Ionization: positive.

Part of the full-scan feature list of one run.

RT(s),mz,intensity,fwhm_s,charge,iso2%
172,393.204,9.2e3,3,2,-
172,552.532,7.4e3,2,2,-
172,469.754,5.4e3,2,-,-
172,758.895,5.3e3,2,2,-
172,501.606,5.0e3,2,3,-
172,570.796,4.4e3,2,-,-
172,469.503,4.2e3,2,2,-
172,578.258,3.4e3,2,-,-
172,236.070,3.4e3,6,-,-
173,393.452,9.1e3,2,-,-
173,523.934,4.9e3,2,3,-
173,416.228,4.8e3,3,1,-
173,570.552,4.1e3,2,-,-
173,520.806,3.5e3,2,2,-
173,374.227,4.5e3,2,-,-
173,255.010,3.0e3,16,-,-
173,577.554,1.6e4,2,-,-
173,577.304,1.0e4,2,2,-
173,578.054,5.2e3,2,-,-
173,769.398,3.4e3,2,1,-
173,770.064,3.1e3,2,3,-
174,502.262,5.5e3,2,2,-
174,681.381,4.3e3,2,2,-
174,218.977,3.5e3,1,-,-
174,475.327,3.4e3,2,-,-
174,257.975,4.3e3,3,-,-
174,730.030,4.2e3,2,-,-
174,548.028,3.5e3,3,-,-
174,547.528,3.2e3,2,-,-
174,588.953,3.1e3,2,3,-
174,581.307,3.5e3,3,2,-
174,380.181,3.2e3,2,-,-
175,520.332,1.2e4,2,1,-
175,525.286,8.5e3,2,-,-
175,394.864,8.3e3,3,3,-
176,572.813,1.9e4,2,2,-
176,471.260,1.0e4,3,-,-
176,471.011,9.5e3,3,2,-
176,394.857,8.7e3,3,-,-
176,591.787,7.4e3,2,2,-
176,583.803,7.0e3,2,2,-
176,236.999,4.9e3,8,-,-
176,627.673,4.0e3,2,3,-
176,463.163,1.7e4,2,-,-
176,304.209,3.1e3,2,-,-
176,483.764,3.1e3,2,2,-
176,506.506,1.1e4,2,2,-
176,506.761,1.0e4,2,2,-
176,675.004,4.3e3,2,3,-
177,231.910,5.5e3,4,-,-
177,465.577,4.4e3,2,-,-
177,236.073,3.5e3,5,-,-
177,239.969,5.6e3,3,-,-
177,443.454,5.1e3,2,-,-
177,443.653,3.4e3,2,-,-
177,554.566,3.2e3,3,-,-
177,553.821,8.3e3,3,2,-
177,279.092,7.7e3,33,1,-
177,448.208,5.3e3,2,3,-
177,257.979,4.4e3,7,-,-
177,738.745,3.7e3,2,-,-
178,554.069,1.2e4,3,-,-
178,553.814,7.8e3,3,2,-
178,239.966,5.8e3,2,-,-
178,745.719,8.8e3,2,3,-
178,564.357,8.4e3,2,-,-
179,360.212,8.1e3,3,1,-
179,201.125,4.1e3,3,-,-
179,603.353,3.5e3,3,1,-
179,374.228,1.1e4,3,1,-
179,276.126,8.6e3,2,-,-
179,445.182,7.5e3,2,-,-
179,126.128,4.3e3,2,-,-
179,479.138,4.2e3,3,-,-
179,612.331,1.1e4,3,1,-
179,459.230,7.9e3,2,2,-
179,427.185,7.5e3,2,1,-
179,459.480,7.4e3,2,-,-
179,666.957,4.9e3,2,-,-
179,325.645,4.1e3,2,-,-
179,611.970,3.7e3,2,-,-
180,666.346,1.6e4,2,1,-
180,666.548,1.3e4,2,-,-
180,666.749,8.8e3,2,-,-
180,666.145,7.9e3,2,-,-
180,851.942,7.4e3,2,2,-
180,555.625,7.0e3,2,-,-
180,555.459,6.6e3,2,3,-
180,555.962,3.4e3,2,-,-
180,580.949,3.3e3,2,3,-
180,832.674,3.2e3,2,2,-
180,183.186,4.6e3,2,-,-
180,702.701,8.6e3,2,3,-
180,616.661,4.4e3,2,-,-
181,331.092,1.3e4,2,-,-
181,783.357,8.5e3,2,-,-
181,691.331,3.7e3,2,1,-
181,535.228,3.2e3,2,-,-
181,316.056,1.7e4,2,-,-
181,188.919,1.3e4,1,-,-
181,231.908,9.3e3,21,-,-
181,280.099,9.1e3,2,-,-
181,273.955,9.0e3,28,-,-
181,120.080,7.3e3,1,-,-
181,507.777,3.6e3,3,-,-
182,255.945,1.2e4,21,-,-
182,783.853,1.0e4,4,-,-
182,535.555,4.4e3,3,3,-
182,218.974,3.9e3,5,-,-
182,508.025,3.7e3,3,-,-
182,427.167,8.8e3,2,-,-
182,608.384,5.6e3,2,-,-
182,554.283,4.2e3,2,-,-
182,429.162,3.8e3,2,-,-
183,408.211,4.9e3,3,-,-
183,647.337,4.3e3,2,-,-
183,646.845,3.7e3,2,-,-
184,520.268,1.6e4,2,3,-
184,360.213,1.4e4,2,1,-
184,201.124,4.8e3,3,-,-
184,779.891,4.0e3,2,2,-
184,168.025,3.4e3,73,-,-
184,575.811,3.2e3,2,-,-
184,540.041,6.1e3,2,2,-
184,678.845,6.1e3,2,2,-
184,679.343,4.5e3,3,2,-
185,491.731,8.3e3,3,2,-
185,539.787,4.6e3,3,2,-
185,457.176,1.6e4,2,1,-
185,479.159,4.0e3,2,-,-
185,418.201,3.9e3,2,2,-
185,491.594,3.3e3,2,-,-
185,427.481,6.9e3,3,2,-
185,569.637,5.8e3,3,3,-
185,834.973,5.6e3,2,2,-
185,427.734,5.5e3,3,2,-
185,326.067,3.7e3,2,-,-
185,652.412,3.5e3,2,1,-
185,635.858,3.4e3,2,-,-
186,411.170,1.4e4,2,-,-
186,413.168,4.9e3,2,-,-
186,505.594,3.6e3,2,-,-
186,433.153,3.4e3,1,-,-
187,243.206,1.5e4,2,1,-
187,745.310,4.3e3,2,2,-
187,509.861,4.2e3,3,3,-
187,373.411,3.5e3,2,-,-
187,491.887,3.2e3,2,3,-
187,497.211,1.9e4,2,3,-
187,506.266,5.3e3,3,2,-
187,451.221,4.6e3,1,-,-
187,484.564,4.2e3,2,-,-
187,745.808,4.0e3,2,-,-
187,422.552,1.3e4,2,3,-
187,633.318,8.2e3,2,2,-
187,506.518,5.0e3,2,-,-
187,423.218,3.8e3,2,-,-
188,326.825,4.9e3,2,-,-
188,435.200,4.5e3,2,3,-
188,585.840,3.5e3,2,2,-
188,273.169,1.2e4,4,1,-
188,239.969,6.3e3,4,-,-
189,713.421,8.0e3,2,1,-
189,357.215,4.3e3,2,-,-
189,755.957,3.1e3,2,-,-
189,229.139,1.1e4,4,-,-
189,173.081,3.8e3,3,-,-
189,502.320,3.7e3,2,-,-
190,229.142,1.1e4,6,-,-
190,217.107,7.4e3,3,-,-
190,562.306,5.2e3,1,-,-
190,562.502,4.4e3,2,-,-
190,460.252,3.8e3,2,-,-
190,562.105,3.5e3,2,-,-
190,293.470,3.3e3,2,-,-
190,702.881,3.3e3,2,-,-
190,358.713,1.9e4,2,2,-
190,840.447,6.5e3,2,1,-
190,439.700,5.8e3,2,-,-
190,301.071,3.4e3,7,-,-
190,716.422,5.9e3,2,1,-
191,255.945,1.1e4,9,-,-
191,394.195,6.3e3,2,1,-
192,257.979,3.8e3,8,-,-
192,272.933,7.3e3,5,-,-
192,712.067,6.4e3,2,3,-
193,534.552,1.7e4,2,2,-
193,534.301,1.6e4,2,2,-
193,712.059,6.7e3,2,3,-
193,188.069,3.9e3,4,-,-
193,502.039,3.1e3,2,-,-
194,680.825,3.1e3,2,2,-
194,689.903,5.3e3,2,2,-
195,394.198,8.0e3,2,-,-
195,645.594,4.4e3,2,-,-
195,257.975,4.0e3,3,-,-
195,645.342,3.6e3,2,2,-
196,641.316,9.2e3,3,2,-
196,259.203,2.1e4,2,1,-
196,347.088,1.7e4,2,1,-
